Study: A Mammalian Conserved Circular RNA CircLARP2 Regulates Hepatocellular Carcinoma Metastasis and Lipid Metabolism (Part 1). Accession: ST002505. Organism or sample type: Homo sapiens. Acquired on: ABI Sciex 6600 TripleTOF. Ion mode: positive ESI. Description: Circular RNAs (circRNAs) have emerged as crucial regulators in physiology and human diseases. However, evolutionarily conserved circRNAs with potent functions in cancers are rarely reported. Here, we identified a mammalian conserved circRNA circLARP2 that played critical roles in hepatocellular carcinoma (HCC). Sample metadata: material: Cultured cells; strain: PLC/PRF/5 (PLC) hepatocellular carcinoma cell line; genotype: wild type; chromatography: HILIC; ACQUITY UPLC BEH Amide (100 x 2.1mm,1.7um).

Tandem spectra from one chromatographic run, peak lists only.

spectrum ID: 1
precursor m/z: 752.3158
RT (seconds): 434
#m/e	Rel. Int.
752.3080	999
70.0645	46
735.2771	46
735.3114	46

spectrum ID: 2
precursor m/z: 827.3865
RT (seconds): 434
#m/e	Rel. Int.
70.0622	999
434.1966	999
673.3118	999
809.3929	999
810.3326	999
810.3766	999
824.7488	999
824.7972	999
824.8254	999

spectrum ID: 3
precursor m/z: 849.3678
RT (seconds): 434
#m/e	Rel. Int.
849.3611	999
827.3821	81
827.4103	81
70.0669	41
643.3270	41
769.2961	41
832.3288	41
832.3815	41

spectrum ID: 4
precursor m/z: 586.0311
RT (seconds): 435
#m/e	Rel. Int.
471.9936	999
568.0237	799
336.9545	599
142.9515	400
222.8997	400
250.0890	400
336.9339	400
222.9206	200
318.9293	200
318.9594	200
336.9700	200
342.0110	200
392.0363	200
432.9793	200
460.0689	200
472.0363	200
569.0758	200

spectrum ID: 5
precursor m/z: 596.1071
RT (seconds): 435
#m/e	Rel. Int.
578.0749	999
476.0596	749
476.0780	500
578.1019	500
298.0447	250

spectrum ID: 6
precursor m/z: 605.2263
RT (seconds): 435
#m/e	Rel. Int.
605.2330	999
459.1531	125
459.1802	125
402.1956	62
596.7825	62

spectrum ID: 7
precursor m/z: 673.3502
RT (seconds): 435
#m/e	Rel. Int.
524.0547	999
428.0198	249
136.0591	200
232.0893	150
542.0571	150
70.0668	100
428.0576	100
542.0964	100
664.0891	100
84.0456	50
201.1162	50
226.1465	50
229.1019	50
232.0679	50
348.0720	50
426.1728	50
435.7058	50
436.2163	50
444.0759	50
447.1817	50
501.2812	50
501.3001	50

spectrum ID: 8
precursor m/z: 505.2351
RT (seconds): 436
#m/e	Rel. Int.
505.2407	999
488.2009	345
391.1909	167
130.0475	111
286.1499	111
286.1689	111
487.2233	111
487.2357	111
488.1791	111
70.0668	56
112.0946	56
122.0125	56
122.0265	56
250.0890	56
310.1668	56
328.1472	56
338.1473	56
356.1512	56
373.1683	56
391.1743	56
416.2320	56
470.1941	56

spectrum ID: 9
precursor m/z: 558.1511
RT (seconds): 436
#m/e	Rel. Int.
355.0806	999
126.0532	129
130.0555	97
136.0591	97
177.0370	97
208.9998	97
211.0097	97
211.0322	97
235.0250	97
428.0198	97
130.0491	65
179.0527	65
232.0936	65
353.9772	65
131.0430	32
138.0563	32
177.0221	32
204.0784	32
298.0665	32
316.1523	32
337.0603	32
338.0362	32

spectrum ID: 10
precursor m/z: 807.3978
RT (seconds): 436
#m/e	Rel. Int.
807.3950	999
557.2609	78
359.1488	39
557.2278	39
804.8655	39
223.1578	19
326.1215	19
441.2170	19
449.2464	19
472.0058	19
546.0132	19
555.5406	19
557.3007	19
565.0569	19
586.0691	19
587.0288	19
743.0017	19
804.8854	19
804.9213	19

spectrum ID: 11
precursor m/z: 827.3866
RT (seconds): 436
#m/e	Rel. Int.
807.3671	999
810.3365	999
810.3765	999
475.1801	500
475.2168	500
807.3790	500
807.4110	500
824.7526	500

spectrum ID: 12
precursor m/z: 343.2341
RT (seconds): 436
#m/e	Rel. Int.
72.0807	999
123.0578	219
70.0621	146
42.0296	73
97.0255	73
110.0597	73
136.0624	73
158.0464	73
158.0852	73
200.9289	73
244.1622	73
246.1159	73
250.1023	73
263.1463	73

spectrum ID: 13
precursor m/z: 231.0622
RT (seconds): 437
#m/e	Rel. Int.
70.0657	999
85.0314	27

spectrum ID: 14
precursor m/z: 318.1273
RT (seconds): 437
#m/e	Rel. Int.
172.1059	999
84.0456	599
70.0598	400
86.0568	400
112.0812	400
130.0780	400
189.1320	400
238.1135	400
241.1087	400
74.0941	200
81.0328	200
84.0765	200
102.0583	200
110.0656	200
112.0886	200
190.0918	200
196.0902	200
214.1074	200
239.1055	200
242.0982	200
244.1029	200
255.1432	200

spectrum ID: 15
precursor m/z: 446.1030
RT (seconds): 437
#m/e	Rel. Int.
138.0546	999
204.0964	799
126.0516	599
168.0704	599
84.0404	400
144.0692	400
186.0756	400
70.0610	200
97.0255	200
127.0412	200
136.0542	200
138.0430	200
155.0766	200
184.1103	200
199.0985	200
216.0755	200
234.0780	200
314.0395	200
314.0918	200
348.1794	200

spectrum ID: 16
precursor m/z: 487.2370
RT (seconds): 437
#m/e	Rel. Int.
211.1424	999
70.0680	666
183.1468	666
259.0931	666
487.2326	666
129.1006	333
148.0602	333
241.0782	333
390.1826	333

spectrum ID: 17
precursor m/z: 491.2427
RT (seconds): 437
#m/e	Rel. Int.
129.1022	999
491.2452	749
230.1431	500
261.1510	500
323.1996	500
362.2205	500
97.0241	250
110.0641	250
155.0766	250
213.0887	250
216.0879	250
323.1491	250
323.1667	250
323.1844	250
341.1514	250
341.1825	250
359.1941	250
456.2159	250
473.2339	250
474.2003	250
474.2217	250

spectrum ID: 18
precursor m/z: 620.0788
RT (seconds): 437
#m/e	Rel. Int.
136.0624	999
232.0828	999
524.0610	999
620.0741	999
232.0957	799
328.1013	400
328.1140	400
428.0401	400
444.0907	400
70.0633	200
72.0795	200
97.0228	200
141.0976	200
193.0442	200
358.1694	200
429.1398	200
444.0522	200
444.1085	200
487.9928	200
488.0177	200
524.0964	200
576.3058	200

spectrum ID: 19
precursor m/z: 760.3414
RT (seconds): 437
#m/e	Rel. Int.
524.0675	999
620.0531	999
332.1456	799
620.0741	799
429.2009	599
524.0450	599
620.0951	599
184.0741	400
232.0850	400
328.0886	400
411.1986	400
429.1835	400
429.2213	400
524.0225	400
620.1231	400
638.0767	400
97.0297	200
123.0563	200
136.0558	200
389.0038	200
401.2070	200
429.2359	200

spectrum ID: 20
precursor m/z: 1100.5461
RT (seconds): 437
#m/e	Rel. Int.
1100.5499	999
1097.1309	67

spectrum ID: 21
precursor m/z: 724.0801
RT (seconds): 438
#m/e	Rel. Int.
602.0224	999
186.0795	484
204.0804	484
488.0023	484
136.0575	323
250.1002	323
584.0062	323
584.0198	323
602.0811	323
98.0567	161
126.0533	161
138.0629	161
144.0592	161
168.0559	161
168.0668	161
204.0684	161
250.0824	161
524.0484	161
524.0774	161
601.9569	161
680.3420	161
683.8174	161

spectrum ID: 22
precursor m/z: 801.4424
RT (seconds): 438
#m/e	Rel. Int.
801.4449	999
654.3947	18
721.8502	18
798.8691	18

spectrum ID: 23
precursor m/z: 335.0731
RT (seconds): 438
#m/e	Rel. Int.
98.9815	999
109.0288	180
81.0315	152
173.0197	109
163.0567	64
261.0376	49
127.0381	37
85.0301	31
80.9746	28
145.0509	24
123.0501	23
75.0431	17
97.0311	14
99.0416	14
62.9594	10
69.0286	10
69.0368	10
335.0691	10

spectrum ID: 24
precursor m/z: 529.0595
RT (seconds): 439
#m/e	Rel. Int.
97.0283	999
123.0548	455
415.0260	66
193.0443	44
222.9081	44
136.0575	22
136.0673	22
219.0583	22
219.0749	22
273.0049	22
274.9564	22
276.1413	22

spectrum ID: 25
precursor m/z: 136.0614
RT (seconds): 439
#m/e	Rel. Int.
119.0398	999
92.0284	599
65.0107	200
67.0270	200
80.0517	200
94.0384	200

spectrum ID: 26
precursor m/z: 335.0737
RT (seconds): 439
#m/e	Rel. Int.
98.9829	999
109.0303	136
81.0315	90
173.0179	72
127.0349	38
261.0308	37
80.9721	34
163.0603	29
145.0476	23
85.0288	21
75.0443	17
123.0548	15
57.0314	11

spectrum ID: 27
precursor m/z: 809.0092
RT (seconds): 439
#m/e	Rel. Int.
405.0104	999
97.0297	638
484.9805	425
809.0174	280
307.0319	215
274.9680	208
292.9937	113
501.0456	52
524.0389	51
542.0803	51
176.9923	30
227.0583	30
227.0689	30
232.0916	30
325.0238	30
354.9166	30
372.9459	30
428.0375	30
711.0255	30
711.0629	30
136.0559	20
209.0507	20

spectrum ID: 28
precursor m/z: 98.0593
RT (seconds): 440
#m/e	Rel. Int.
53.0373	999
56.0529	999
98.0623	999
44.0112	500

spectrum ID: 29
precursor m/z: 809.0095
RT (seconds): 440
#m/e	Rel. Int.
405.0075	999
97.0256	363
484.9743	322
809.0214	199
292.9841	89
501.0393	87
307.0344	78
274.9657	76
372.9459	37
227.0583	35
176.9885	31
325.0415	31
501.0141	30
204.0885	24
227.0795	24
696.9693	24
711.0067	24
711.0517	18
168.0705	12
186.0796	12
195.0782	12
209.0568	12

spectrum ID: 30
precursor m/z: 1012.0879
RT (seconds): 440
#m/e	Rel. Int.
809.0214	999
204.0845	937
608.0887	368
186.0719	99
405.0132	77
404.9962	52
484.9867	42
138.0530	31
144.0643	31
806.4973	31
168.0560	21
485.0145	21
696.9841	21
168.0632	10
274.9657	10
292.9697	10
372.9323	10
484.9434	10
501.0487	10
606.1775	10
606.2086	10
678.9610	10

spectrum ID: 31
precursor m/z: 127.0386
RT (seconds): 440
#m/e	Rel. Int.
53.0414	999
98.9885	666
55.0558	333
80.9721	333
80.9860	333
81.0341	333
84.0817	333
109.0229	333
109.0361	333

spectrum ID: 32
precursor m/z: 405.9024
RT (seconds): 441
#m/e	Rel. Int.
97.0270	999
98.0303	884
84.0430	120
84.0817	120
129.1038	120
136.0657	120
70.0351	80
103.0574	80
113.0309	80
130.0861	80
131.0833	80
147.1162	80
194.1020	80
210.0475	80
228.0694	80
303.1318	80
43.0147	40
60.0458	40
69.0344	40
70.0645	40
73.0300	40
84.0894	40

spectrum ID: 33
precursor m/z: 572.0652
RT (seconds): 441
#m/e	Rel. Int.
97.0270	999
138.0514	916
168.0687	306
126.0533	122
274.9704	122
84.0752	61
96.0453	61
168.0468	61
176.9848	61
307.0171	61
405.0075	61

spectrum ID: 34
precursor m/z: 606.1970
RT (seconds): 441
#m/e	Rel. Int.
70.0704	999
104.0512	999

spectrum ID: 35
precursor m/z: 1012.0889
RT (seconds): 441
#m/e	Rel. Int.
204.0865	999
809.0253	927
608.0922	342
186.0853	77
405.0019	73
484.9897	58
484.9557	35
138.0448	23
168.0632	23
404.9792	23
405.0386	23
485.0052	23
711.0179	23
1012.0865	23
126.0470	12
186.0585	12
205.2203	12
678.9939	12
696.9767	12
697.0138	12
806.4653	12
806.5052	12

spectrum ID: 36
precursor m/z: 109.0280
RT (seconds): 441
#m/e	Rel. Int.
53.0363	999

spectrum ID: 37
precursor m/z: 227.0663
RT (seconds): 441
#m/e	Rel. Int.
41.0371	999
96.0384	999
96.0453	999
97.0242	999
110.0612	999
113.0354	999
167.0446	999
55.0141	500
69.0274	500
96.0095	500

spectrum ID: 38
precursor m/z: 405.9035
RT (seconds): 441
#m/e	Rel. Int.
98.0303	999
97.0256	682
84.0804	126
136.0559	126
129.1086	84
130.0829	84
70.0669	42
85.0833	42
99.0528	42
102.0456	42
113.0384	42
114.0341	42
131.0865	42
136.0641	42
147.1128	42
148.1184	42
159.0550	42
200.0873	42
228.0588	42
234.1448	42
241.0870	42
259.1317	42

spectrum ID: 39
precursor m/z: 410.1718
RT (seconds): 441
#m/e	Rel. Int.
139.0587	999
144.0592	599
126.0517	400
128.0585	400
138.0481	400
138.0580	400
146.0716	400
186.0776	400
188.0842	400
206.0848	400
60.0404	200
84.0417	200
97.0228	200
98.0289	200
98.0595	200
122.0654	200
127.0508	200
140.0597	200
145.0577	200
189.0819	200
204.0765	200
205.0814	200

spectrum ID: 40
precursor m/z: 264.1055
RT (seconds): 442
#m/e	Rel. Int.
166.0471	999
84.0442	666
97.0255	666
138.0512	666
57.0292	333
70.0645	333
88.0523	333
98.0553	333
110.0538	333
126.0500	333
134.0455	333
166.0634	333
202.0678	333

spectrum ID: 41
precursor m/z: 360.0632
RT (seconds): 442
#m/e	Rel. Int.
70.0645	999
109.0360	999
184.0683	999
85.0249	500
116.0658	500

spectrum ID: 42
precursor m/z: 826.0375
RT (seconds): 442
#m/e	Rel. Int.
809.0126	999
405.0015	625
484.9769	365
97.0269	160
204.0823	134
186.0775	107
501.0231	80
711.0360	80
138.0546	53
186.0640	53
227.0729	53
274.9515	53
292.9886	53
307.0267	53
696.9946	53
405.0524	52
126.0469	27
144.0591	27
168.0522	27
168.0722	27
218.1522	27
218.1667	27

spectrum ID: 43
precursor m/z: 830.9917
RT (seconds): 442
#m/e	Rel. Int.
426.9824	999
830.9990	138
506.9507	24
296.9490	12
329.0054	12
425.6738	12
507.0076	12
700.9326	12

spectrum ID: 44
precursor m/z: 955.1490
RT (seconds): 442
#m/e	Rel. Int.
348.0692	999
551.1572	83
752.0917	62
551.1143	42
551.1275	42
630.8594	42
136.0656	21
147.1076	21
204.0783	21
426.9650	21
427.0085	21
550.9395	21
630.8947	21
698.3754	21
752.1071	21
752.1263	21
808.9926	21
833.0297	21

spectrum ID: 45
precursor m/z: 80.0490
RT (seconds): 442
#m/e	Rel. Int.
80.0541	999

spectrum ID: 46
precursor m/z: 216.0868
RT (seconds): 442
#m/e	Rel. Int.
84.0468	999

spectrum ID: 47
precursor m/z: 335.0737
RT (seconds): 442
#m/e	Rel. Int.
98.9856	999
109.0243	245
81.0315	152
173.0159	75
127.0380	71
80.9720	60
261.0442	52
163.0548	40
69.0320	32
85.0262	32
71.0501	24
75.0467	24
97.0241	24
145.0457	24
57.0292	16
62.9605	16
69.0390	16
99.0485	16
123.0609	16
155.0101	16

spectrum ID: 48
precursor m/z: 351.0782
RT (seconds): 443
#m/e	Rel. Int.
137.0657	999
98.9758	500
136.0525	500

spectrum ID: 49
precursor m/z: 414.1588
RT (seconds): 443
#m/e	Rel. Int.
126.0547	999
138.0512	473
84.0442	355
138.0661	355
246.1070	355
98.0566	236
126.0674	236
144.0591	236
168.0612	236
186.0679	236
198.0747	236
264.0977	236
264.1159	236
120.0584	118
122.0699	118
127.0364	118
144.0490	118
144.0759	118
168.0722	118
170.0821	118
202.0598	118
204.0763	118

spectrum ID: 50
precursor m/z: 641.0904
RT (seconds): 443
#m/e	Rel. Int.
426.9940	999
123.0609	666
426.9766	666
427.0143	666
501.0451	666
97.0227	333
204.0803	333
204.0943	333
329.0182	333
403.0610	333
426.9504	333
501.0011	333

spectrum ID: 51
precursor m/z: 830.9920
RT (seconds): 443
#m/e	Rel. Int.
426.9882	999
506.9665	24
314.9639	19
425.6738	19
506.9380	19

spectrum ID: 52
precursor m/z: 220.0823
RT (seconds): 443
#m/e	Rel. Int.
57.0696	999
70.0668	999
145.1016	999
205.1517	999

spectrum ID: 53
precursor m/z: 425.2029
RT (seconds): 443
#m/e	Rel. Int.
213.1256	999
70.0621	211
213.0826	210
185.0955	158
116.0673	106
196.0606	106
328.1573	106
328.1395	53
328.1675	53

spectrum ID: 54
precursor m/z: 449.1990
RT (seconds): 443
#m/e	Rel. Int.
449.1987	999
70.0668	587
191.1142	440
205.0914	440
139.0553	293
144.0557	293
170.0437	293
187.0833	293
204.0864	293
222.9164	293
223.1557	293
96.0370	147
113.0652	147
126.0548	147
127.0570	147
130.0507	147
138.0496	147
138.0595	147
139.0487	147
142.9414	147
144.0676	147
159.0726	147

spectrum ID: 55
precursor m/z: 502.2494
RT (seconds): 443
#m/e	Rel. Int.
129.1006	999
240.1256	599
70.0680	400
97.0311	400
240.1365	400
264.0452	400
360.0575	400
502.2444	400
84.0778	200
222.1199	200
235.1111	200
240.1496	200
351.1645	200

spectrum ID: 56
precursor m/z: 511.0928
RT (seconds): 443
#m/e	Rel. Int.
226.9502	999
206.0524	749
452.0146	749
452.0445	749
123.0485	500
226.9375	500
328.0326	500
382.0399	500
400.0369	500
86.0881	250
86.0972	250
97.0283	250
226.0640	250
226.0831	250
268.0034	250
322.9647	250
328.0530	250
340.9931	250
360.0628	250
400.0735	250
452.0624	250

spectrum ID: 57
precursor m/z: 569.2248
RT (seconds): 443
#m/e	Rel. Int.
126.0516	999
204.0904	999
220.0889	999
97.0255	500
168.0595	500
186.0660	500
204.0783	500
235.0853	500
423.1611	500
423.1785	500
569.2166	500

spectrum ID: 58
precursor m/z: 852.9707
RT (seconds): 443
#m/e	Rel. Int.
448.9634	999
852.9727	625
528.9363	223
426.9854	76
204.1004	50
427.0058	50
204.0804	25
205.0853	25
528.9880	25
755.0236	25

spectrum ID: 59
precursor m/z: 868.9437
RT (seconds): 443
#m/e	Rel. Int.
868.9334	999
464.9434	352
204.0864	141
544.8907	141
544.9006	141
262.0874	71
262.1011	71
852.9481	71

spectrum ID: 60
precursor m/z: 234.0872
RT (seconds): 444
#m/e	Rel. Int.
123.0578	999
56.0455	179
84.0430	143
78.0327	107
80.0491	107
83.0488	107
71.0761	71
83.0360	71
86.9927	71
106.0343	71
57.0292	36
80.9733	36
84.0765	36
85.0638	36
86.0920	36
96.0480	36
98.0553	36
98.9786	36
112.0351	36
124.9952	36
142.0641	36
155.0609	36

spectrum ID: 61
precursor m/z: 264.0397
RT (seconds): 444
#m/e	Rel. Int.
134.0586	999
184.0722	999
56.0498	666
86.0946	666
125.0031	666
126.0485	666
74.0627	333
77.0355	333
78.0439	333
97.0241	333
99.0331	333
106.0719	333
122.0560	333
133.0339	333
140.0729	333
144.0676	333
156.0564	333
166.0598	333
186.9680	333
204.0322	333

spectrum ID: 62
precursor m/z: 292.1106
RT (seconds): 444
#m/e	Rel. Int.
60.0458	999
84.0456	749
145.0610	749
60.0502	500
97.0324	500
129.1022	500
130.0427	500
130.0555	500
163.0710	500
70.0233	250
70.0668	250
76.0372	250
99.0471	250
106.0415	250
124.0403	250
126.0500	250
141.0709	250
171.0732	250
199.0609	250
208.0643	250

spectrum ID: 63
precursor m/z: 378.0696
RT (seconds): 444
#m/e	Rel. Int.
184.0703	999
264.0361	804
166.0725	98
86.0946	65
104.1042	33
166.0562	33
223.1053	33
264.0749	33
378.0732	33
